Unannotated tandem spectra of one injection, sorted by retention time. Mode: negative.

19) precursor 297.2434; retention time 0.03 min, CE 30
(297.2051,6)
(297.2433,100)
(297.2802,6)

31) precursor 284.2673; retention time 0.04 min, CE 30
(93.8390,11)
(146.4171,9)
(284.2679,100)

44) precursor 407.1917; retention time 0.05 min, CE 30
(59.0139,80)
(61.9884,100)
(113.0613,72)
(135.0201,46)
(233.7938,45)
(407.1948,56)

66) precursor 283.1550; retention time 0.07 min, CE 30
(201.0235,100)

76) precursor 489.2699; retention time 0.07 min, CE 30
(59.0138,100)
(87.0088,67)
(97.0654,40)
(133.1190,37)
(249.8879,41)

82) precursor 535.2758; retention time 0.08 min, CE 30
(57.9461,47)
(61.9883,100)
(73.8914,44)
(107.0974,59)
(117.0900,45)
(281.2365,49)

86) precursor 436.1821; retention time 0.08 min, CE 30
(53.4515,26)
(61.9883,100)
(65.7551,21)
(99.7596,24)
(134.9111,21)
(137.2098,28)
(194.2543,21)
(327.4089,23)

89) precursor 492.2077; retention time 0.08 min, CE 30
(59.0139,69)
(61.9884,100)
(81.9094,41)
(87.0087,52)
(97.0660,44)
(195.1112,43)

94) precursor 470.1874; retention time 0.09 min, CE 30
(55.0147,26)
(61.9884,100)
(65.0560,21)
(280.7601,22)

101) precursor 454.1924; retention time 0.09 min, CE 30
(61.9883,100)
(69.1918,17)
(82.4678,17)
(131.7917,16)

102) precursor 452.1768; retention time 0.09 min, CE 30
(61.9883,100)
(67.9081,21)
(68.9916,20)
(94.0735,22)
(178.1411,21)

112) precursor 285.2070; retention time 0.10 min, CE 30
(59.0140,87)
(77.8747,47)
(121.9154,54)
(122.9158,51)
(202.9886,83)
(285.2089,100)

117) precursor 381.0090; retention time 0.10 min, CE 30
(61.9882,45)
(121.0297,20)
(172.1618,20)
(212.7826,15)
(217.0030,100)

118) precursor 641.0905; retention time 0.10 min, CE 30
(94.9973,76)
(95.5529,66)
(120.7623,69)
(173.0255,100)
(196.6318,74)
(208.4789,69)
(618.3528,94)

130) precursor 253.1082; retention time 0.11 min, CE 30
(64.3117,26)
(185.3581,29)
(209.1552,100)
(240.9401,27)

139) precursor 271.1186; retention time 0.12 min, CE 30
(87.0086,49)
(271.1194,100)

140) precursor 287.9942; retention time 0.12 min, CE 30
(59.0137,100)
(90.9254,9)
(227.9743,15)

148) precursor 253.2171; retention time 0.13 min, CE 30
(209.1555,32)
(253.2164,100)

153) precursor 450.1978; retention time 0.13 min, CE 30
(59.7995,36)
(61.9884,100)
(107.7988,28)
(112.3358,33)
(369.3087,31)

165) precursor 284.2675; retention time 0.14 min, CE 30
(55.2578,9)
(87.0086,9)
(189.4437,10)
(284.2683,100)

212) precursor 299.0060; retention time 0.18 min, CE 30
(59.0139,31)
(217.0032,100)
(242.1998,11)

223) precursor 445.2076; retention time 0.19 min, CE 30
(54.5211,37)
(59.0139,100)
(67.1336,35)
(81.4529,35)
(87.0090,59)
(101.6863,44)
(169.1955,34)
(231.5106,38)

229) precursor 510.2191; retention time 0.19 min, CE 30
(61.9884,100)
(69.3670,23)
(82.3007,26)
(89.0018,21)
(117.7251,20)
(121.5803,24)
(156.6758,22)
(177.1540,21)
(182.7167,25)

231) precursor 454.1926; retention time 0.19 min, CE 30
(61.9884,100)
(68.5059,30)

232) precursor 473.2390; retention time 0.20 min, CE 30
(59.0138,100)
(213.0702,30)
(408.2841,33)

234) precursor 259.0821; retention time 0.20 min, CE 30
(57.0347,31)
(59.0140,66)
(87.0089,100)
(125.0625,28)
(245.1608,25)
(259.0841,54)

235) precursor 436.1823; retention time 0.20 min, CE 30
(50.4520,26)
(61.9884,100)
(87.6075,30)
(121.2157,24)
(133.2448,23)
(167.7783,23)
(172.3006,27)
(335.7928,32)
(340.0759,24)

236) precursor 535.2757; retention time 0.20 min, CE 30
(59.0139,88)
(61.9884,100)
(78.1959,64)
(81.0028,66)
(91.2378,67)
(369.5537,64)

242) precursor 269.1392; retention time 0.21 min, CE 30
(163.0314,100)

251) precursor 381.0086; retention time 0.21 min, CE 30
(61.9883,23)
(82.8898,13)
(93.9089,14)
(171.9962,14)
(217.0024,100)
(275.9320,13)

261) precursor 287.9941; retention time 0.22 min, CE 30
(59.0138,100)
(110.8554,12)
(203.9729,17)

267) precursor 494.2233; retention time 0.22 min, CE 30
(61.9883,100)
(77.4934,22)
(179.6178,23)
(202.9978,23)
(394.6909,22)

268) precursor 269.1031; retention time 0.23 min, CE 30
(57.9700,71)
(143.0711,76)
(269.1034,100)

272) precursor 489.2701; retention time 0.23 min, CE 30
(59.0139,100)
(61.9883,80)
(99.0456,46)
(489.2730,62)

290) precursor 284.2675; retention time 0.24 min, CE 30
(54.2955,9)
(54.8053,9)
(55.6492,9)
(85.9307,9)
(95.6327,9)
(158.8766,11)
(284.2676,100)

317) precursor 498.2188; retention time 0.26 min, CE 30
(61.9884,100)
(208.1091,35)

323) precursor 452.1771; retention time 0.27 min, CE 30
(61.9883,100)
(275.9248,22)
(423.3224,19)
(430.8927,18)

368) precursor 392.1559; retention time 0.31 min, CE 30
(61.9883,100)
(82.4639,24)
(96.7420,23)
(153.4445,25)
(188.4305,24)
(331.4102,28)

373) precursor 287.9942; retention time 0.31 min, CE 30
(59.0138,100)
(61.3126,9)

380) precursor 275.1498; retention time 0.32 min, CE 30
(59.0138,79)
(63.3794,35)
(118.7089,38)
(161.2288,39)
(186.1112,34)
(275.1528,100)

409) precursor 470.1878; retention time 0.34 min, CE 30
(61.9884,100)
(109.8828,23)
(313.3563,24)
(359.1452,26)

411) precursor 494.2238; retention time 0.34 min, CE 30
(61.9849,19)
(61.9882,100)
(423.1089,19)
(444.7108,19)

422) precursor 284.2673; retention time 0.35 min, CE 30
(54.0586,8)
(87.0092,9)
(284.2674,100)

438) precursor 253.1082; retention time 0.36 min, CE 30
(55.0674,27)
(104.9653,25)
(132.8837,26)
(171.1028,33)
(209.1550,100)

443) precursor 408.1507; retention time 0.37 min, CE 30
(61.9884,100)
(73.9968,30)
(75.0657,32)
(143.0561,32)
(276.8033,31)
(401.2484,35)

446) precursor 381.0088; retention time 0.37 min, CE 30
(59.0139,16)
(61.9884,31)
(217.0028,100)
(256.7970,16)
(368.9495,16)

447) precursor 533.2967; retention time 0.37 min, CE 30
(56.9181,55)
(61.9884,100)
(80.0003,66)
(244.2845,55)
(442.9034,58)
(444.1409,61)

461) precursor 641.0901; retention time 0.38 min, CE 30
(94.9972,100)
(173.0250,70)
(264.1743,52)
(437.8122,63)

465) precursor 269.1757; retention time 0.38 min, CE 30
(97.8854,55)
(269.1776,100)

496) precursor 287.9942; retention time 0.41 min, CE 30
(59.0138,100)
(62.9744,8)
(227.9744,10)

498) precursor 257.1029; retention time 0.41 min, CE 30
(60.9820,54)
(87.0088,80)
(125.8614,46)
(153.0913,80)
(173.0472,65)
(197.0821,59)
(239.0944,55)
(257.1047,100)

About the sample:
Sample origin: Caenorhabditis elegans
Instrument: Thermo Orbitrap ID-X Tribrid
Study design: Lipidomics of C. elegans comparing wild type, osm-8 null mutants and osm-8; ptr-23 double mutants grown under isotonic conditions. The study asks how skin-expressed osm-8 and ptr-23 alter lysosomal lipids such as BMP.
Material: whole worms (day 1 adults)
Genotype: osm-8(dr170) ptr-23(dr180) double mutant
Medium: NGM plates with OP50, 51 mM NaCl
Time: day 1 adult
Method: negative mode lipidomics, C18
Title: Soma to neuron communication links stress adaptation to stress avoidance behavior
